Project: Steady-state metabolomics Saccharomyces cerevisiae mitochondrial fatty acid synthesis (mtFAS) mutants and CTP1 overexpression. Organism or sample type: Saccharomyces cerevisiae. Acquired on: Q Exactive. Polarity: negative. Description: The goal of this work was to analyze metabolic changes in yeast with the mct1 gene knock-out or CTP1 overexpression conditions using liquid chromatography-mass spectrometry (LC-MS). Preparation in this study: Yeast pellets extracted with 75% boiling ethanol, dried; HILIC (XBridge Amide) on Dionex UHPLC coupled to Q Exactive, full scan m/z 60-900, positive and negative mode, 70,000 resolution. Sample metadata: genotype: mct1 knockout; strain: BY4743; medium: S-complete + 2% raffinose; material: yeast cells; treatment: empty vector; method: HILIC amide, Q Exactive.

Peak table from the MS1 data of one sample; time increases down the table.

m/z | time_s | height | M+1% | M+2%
72.993 | 637 | 2.3e6 | - | -
276.025 | 640 | 2.6e6 | - | -
309.996 | 641 | 5.2e6 | - | -
74.025 | 641 | 1.6e7 | - | -
341.109 | 641 | 1.4e7 | - | -
274.025 | 641 | 7.3e6 | - | -
310.989 | 642 | 2.2e6 | 11 | -
331.948 | 642 | 9.2e6 | 15 | -
342.112 | 642 | 2.1e6 | 21 | -
106.041 | 642 | 2.1e6 | - | -
429.016 | 643 | 5.6e6 | 19 | 8
178.884 | 643 | 2.2e6 | - | -
287.054 | 644 | 3.8e6 | - | -
441.034 | 645 | 5.7e6 | 24 | -
633.098 | 645 | 1.5e7 | - | -
128.040 | 646 | 6.5e6 | - | -
168.028 | 646 | 2.1e6 | - | -
74.025 | 646 | 8.8e6 | - | -
411.006 | 646 | 6.7e6 | - | -
467.117 | 646 | 5.9e6 | - | -
489.166 | 647 | 2.7e6 | - | -
74.025 | 647 | 8.6e6 | - | -
263.071 | 647 | 4.7e6 | - | -
270.073 | 647 | 2.8e6 | - | -
634.101 | 648 | 4.0e6 | 39 | 9
483.116 | 648 | 2.1e6 | - | -
99.927 | 648 | 2.3e6 | - | -
488.162 | 648 | 1.2e7 | - | -
129.039 | 649 | 7.8e6 | - | -
146.040 | 649 | 2.3e6 | - | -
267.011 | 649 | 7.6e6 | - | -
487.178 | 649 | 5.1e6 | 27 | -
407.947 | 649 | 3.7e6 | - | -
464.946 | 650 | 2.2e6 | - | -
454.193 | 650 | 9.9e6 | 23 | -
291.985 | 650 | 9.0e6 | - | -
401.948 | 650 | 2.3e6 | - | -
472.149 | 650 | 5.5e6 | 21 | -
292.978 | 650 | 4.3e6 | - | -
195.051 | 650 | 2.9e6 | - | -
404.948 | 651 | 2.4e6 | - | -
499.076 | 652 | 4.6e6 | 26 | -
248.078 | 652 | 2.3e6 | - | -
292.986 | 652 | 2.7e6 | - | -
336.039 | 653 | 4.5e6 | 14 | -
405.946 | 653 | 2.6e6 | - | -
125.036 | 653 | 2.5e6 | - | -
146.039 | 654 | 4.2e6 | - | -
368.959 | 654 | 1.1e7 | - | -
297.022 | 654 | 9.4e6 | 12 | 12
337.023 | 654 | 2.9e6 | - | -
115.921 | 655 | 9.2e6 | - | -
100.934 | 655 | 6.4e6 | - | -
227.961 | 655 | 3.3e6 | - | -
612.160 | 655 | 2.8e6 | 38 | -
109.041 | 655 | 2.7e6 | - | -
133.018 | 656 | 1.3e7 | - | -
408.151 | 656 | 2.6e6 | - | -
245.971 | 656 | 6.5e6 | - | -
303.029 | 656 | 9.0e6 | - | -
106.041 | 657 | 7.3e6 | - | -
109.041 | 657 | 2.8e6 | - | -
116.929 | 657 | 2.6e6 | - | -
146.040 | 658 | 6.6e6 | - | -
165.960 | 658 | 3.8e6 | - | -
125.036 | 658 | 2.7e6 | - | -
113.036 | 658 | 2.5e6 | - | -
331.055 | 658 | 4.9e6 | - | -
146.065 | 659 | 5.1e6 | - | -
102.058 | 659 | 9.5e6 | - | -
697.147 | 659 | 7.1e6 | - | -
174.971 | 659 | 1.0e7 | - | -
146.052 | 660 | 8.5e6 | - | -
184.971 | 660 | 2.7e6 | - | -
125.036 | 660 | 2.4e6 | - | -
315.081 | 660 | 1.1e7 | - | -
349.019 | 660 | 4.8e6 | - | -
286.002 | 660 | 4.8e6 | - | -
504.172 | 661 | 3.8e6 | - | -
99.926 | 661 | 3.5e6 | - | -
113.036 | 662 | 8.0e6 | - | -
147.043 | 662 | 4.3e6 | - | -
130.040 | 662 | 3.1e6 | - | -
262.002 | 662 | 5.2e6 | - | -
306.076 | 663 | 1.4e7 | 12 | -
88.043 | 663 | 2.3e6 | - | -
246.043 | 664 | 5.2e6 | - | -
350.016 | 664 | 6.3e6 | - | -
289.013 | 664 | 3.0e6 | - | -
359.029 | 664 | 3.6e6 | - | -
357.035 | 665 | 8.7e6 | - | -
162.041 | 665 | 4.9e6 | - | -
113.036 | 665 | 1.2e7 | - | -
358.032 | 666 | 1.0e7 | - | -
288.120 | 666 | 3.3e6 | - | -
301.065 | 667 | 3.8e6 | - | -
253.987 | 667 | 2.7e6 | - | -
112.938 | 667 | 2.7e6 | - | -
146.054 | 668 | 2.3e6 | - | -
113.036 | 668 | 1.5e7 | - | -
